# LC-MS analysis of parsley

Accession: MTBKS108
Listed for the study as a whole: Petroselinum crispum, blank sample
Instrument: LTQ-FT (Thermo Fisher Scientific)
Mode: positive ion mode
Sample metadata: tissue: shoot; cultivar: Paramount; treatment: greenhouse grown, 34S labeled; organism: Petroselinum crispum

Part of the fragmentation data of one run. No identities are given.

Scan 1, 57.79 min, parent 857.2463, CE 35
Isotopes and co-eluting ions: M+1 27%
'271.020': 100; '367.168': 9; '501.108': 8; '519.153': 70; '573.025': 10; '591.288': 15; '803.202': 7; '813.212': 11; '821.211': 8; '839.265': 100

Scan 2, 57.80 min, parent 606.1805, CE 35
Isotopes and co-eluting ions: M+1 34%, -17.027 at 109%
'396.378': 19; '424.944': 57; '524.609': 29; '551.650': 24; '553.359': 17; '556.637': 19; '562.155': 42; '575.177': 32; '588.298': 100; '589.084': 44

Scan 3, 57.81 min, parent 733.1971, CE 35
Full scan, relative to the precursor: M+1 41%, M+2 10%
'271.098': 100; '433.106': 4; '475.163': 3; '485.258': 4; '519.154': 33; '647.124': 10; '714.628': 2; '715.412': 3

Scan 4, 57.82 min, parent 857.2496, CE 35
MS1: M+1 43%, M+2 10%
'271.111': 97; '313.171': 7; '519.147': 59; '573.077': 7; '591.219': 15; '609.126': 7; '803.058': 8; '813.135': 7; '821.338': 9; '839.094': 100

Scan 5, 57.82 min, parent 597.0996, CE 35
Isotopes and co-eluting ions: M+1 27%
'222.995': 14; '389.054': 7; '433.084': 100; '439.017': 7; '463.437': 10; '511.109': 12; '553.113': 85; '569.125': 8; '579.145': 40; '587.699': 7

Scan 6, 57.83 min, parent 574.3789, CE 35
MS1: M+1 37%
'173.036': 24; '220.990': 17; '265.080': 13; '309.058': 15; '392.878': 17; '489.222': 31; '508.056': 17; '527.148': 13; '556.503': 27; '557.147': 100

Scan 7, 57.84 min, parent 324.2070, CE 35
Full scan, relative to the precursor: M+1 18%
'212.026': 3; '268.119': 100

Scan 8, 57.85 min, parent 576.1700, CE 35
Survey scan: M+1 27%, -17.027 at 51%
'165.046': 4; '254.921': 3; '358.406': 2; '359.169': 4; '395.183': 100; '541.209': 3; '557.528': 5; '558.497': 16

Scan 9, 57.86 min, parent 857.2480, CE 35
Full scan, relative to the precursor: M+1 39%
'270.986': 50; '272.124': 32; '519.057': 17; '520.150': 30; '591.104': 8; '592.205': 14; '610.245': 4; '814.175': 4; '822.102': 16; '840.114': 100

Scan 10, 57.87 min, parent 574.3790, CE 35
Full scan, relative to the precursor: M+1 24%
'172.894': 33; '220.754': 18; '278.911': 14; '312.217': 12; '437.104': 11; '546.971': 12; '556.214': 29; '557.289': 100; '564.284': 14; '565.079': 12

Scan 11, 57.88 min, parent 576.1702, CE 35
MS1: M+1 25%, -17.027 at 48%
'255.116': 4; '359.019': 5; '395.060': 100; '557.618': 4; '558.348': 14

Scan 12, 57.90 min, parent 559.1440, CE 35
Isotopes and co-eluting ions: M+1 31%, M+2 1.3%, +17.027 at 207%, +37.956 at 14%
'263.184': 13; '377.025': 19; '398.128': 27; '404.308': 18; '427.379': 24; '499.747': 19; '527.726': 20; '541.427': 100; '542.294': 67; '543.358': 25

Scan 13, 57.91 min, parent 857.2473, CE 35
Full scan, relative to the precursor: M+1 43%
'271.042': 49; '272.186': 34; '519.170': 26; '520.160': 25; '574.157': 6; '592.231': 9; '804.318': 5; '814.021': 8; '822.208': 14; '840.166': 100

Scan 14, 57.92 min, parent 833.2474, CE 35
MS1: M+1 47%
'271.028': 76; '313.188': 3; '433.083': 8; '501.131': 2; '519.029': 100; '520.227': 2; '567.277': 2; '584.654': 3; '585.326': 10; '815.172': 3

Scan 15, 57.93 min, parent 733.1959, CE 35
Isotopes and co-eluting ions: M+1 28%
'271.073': 100; '272.048': 68; '434.055': 4; '474.928': 3; '485.437': 4; '519.082': 31; '520.187': 32; '648.183': 12; '690.120': 3; '716.233': 5

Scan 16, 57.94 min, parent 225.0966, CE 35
'105.016': 10; '165.111': 10; '179.096': 12; '183.206': 14; '184.055': 33; '188.979': 13; '197.070': 11; '207.089': 100; '208.242': 22; '209.111': 30

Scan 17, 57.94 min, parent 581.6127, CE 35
'287.228': 6; '373.114': 37; '374.197': 7; '399.148': 11; '417.113': 100; '418.083': 18; '477.185': 7; '537.186': 65; '538.182': 15; '563.189': 13

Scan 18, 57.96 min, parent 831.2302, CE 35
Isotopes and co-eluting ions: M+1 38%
'271.053': 78; '313.101': 3; '349.163': 2; '433.163': 6; '519.081': 100; '520.095': 2; '567.301': 2; '585.233': 14; '815.213': 3

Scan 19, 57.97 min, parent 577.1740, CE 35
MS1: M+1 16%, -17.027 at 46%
'394.882': 46; '396.058': 100; '443.509': 10; '487.265': 7; '496.470': 15; '507.600': 11; '523.635': 11; '531.236': 11; '558.498': 40; '559.443': 75

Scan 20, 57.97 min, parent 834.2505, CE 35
'271.062': 65; '272.117': 39; '313.007': 3; '433.271': 4; '434.109': 6; '519.091': 58; '520.200': 100; '585.260': 7; '586.208': 13; '816.125': 5

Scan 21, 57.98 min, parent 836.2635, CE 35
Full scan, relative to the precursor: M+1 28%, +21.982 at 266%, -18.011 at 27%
'271.016': 100; '272.162': 60; '433.058': 8; '434.062': 8; '519.088': 72; '520.159': 95; '522.159': 5; '588.301': 9; '750.056': 6; '818.142': 6

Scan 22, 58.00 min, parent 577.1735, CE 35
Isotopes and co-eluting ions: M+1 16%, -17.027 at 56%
'312.251': 10; '395.030': 65; '396.137': 100; '451.435': 22; '495.276': 18; '496.347': 9; '544.338': 11; '558.598': 46; '559.464': 72; '560.394': 12

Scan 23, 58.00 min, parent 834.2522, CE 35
'271.040': 75; '272.156': 49; '432.870': 3; '433.751': 6; '519.142': 80; '520.157': 100; '567.156': 3; '585.398': 9; '586.275': 18; '816.027': 9

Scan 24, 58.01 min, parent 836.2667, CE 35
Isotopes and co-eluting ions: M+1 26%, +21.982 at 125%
'271.079': 83; '272.117': 59; '433.067': 6; '434.168': 12; '475.414': 4; '519.038': 66; '520.135': 100; '588.332': 10; '750.162': 4; '818.164': 6

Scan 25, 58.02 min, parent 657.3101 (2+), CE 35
'494.272': 5; '495.174': 87; '496.020': 4; '576.060': 100; '577.103': 3; '625.338': 3; '639.141': 9; '860.168': 6; '988.498': 17; '989.451': 29

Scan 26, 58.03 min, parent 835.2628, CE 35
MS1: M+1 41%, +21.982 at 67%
'271.040': 90; '272.064': 3; '433.076': 8; '475.062': 3; '519.140': 100; '520.062': 4; '521.040': 4; '586.020': 2; '587.245': 7; '817.263': 2

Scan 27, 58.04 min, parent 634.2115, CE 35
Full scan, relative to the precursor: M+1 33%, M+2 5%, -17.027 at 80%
'255.199': 11; '308.151': 18; '452.743': 22; '543.495': 11; '590.362': 24; '602.334': 43; '603.987': 12; '616.282': 100; '617.393': 36; '624.564': 21

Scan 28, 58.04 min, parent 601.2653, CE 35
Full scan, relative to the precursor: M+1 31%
'436.134': 4; '448.119': 17; '511.299': 5; '539.242': 21; '540.333': 9; '555.201': 5; '557.329': 5; '565.243': 21; '566.334': 11; '583.180': 100

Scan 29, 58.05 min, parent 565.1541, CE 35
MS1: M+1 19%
'271.077': 100; '403.201': 5; '433.101': 40; '529.268': 5; '547.003': 7

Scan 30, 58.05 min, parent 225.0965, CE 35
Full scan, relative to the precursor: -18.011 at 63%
'104.977': 10; '146.981': 11; '165.098': 19; '179.137': 17; '182.940': 12; '183.896': 46; '189.116': 21; '206.985': 100; '208.033': 12; '209.033': 48
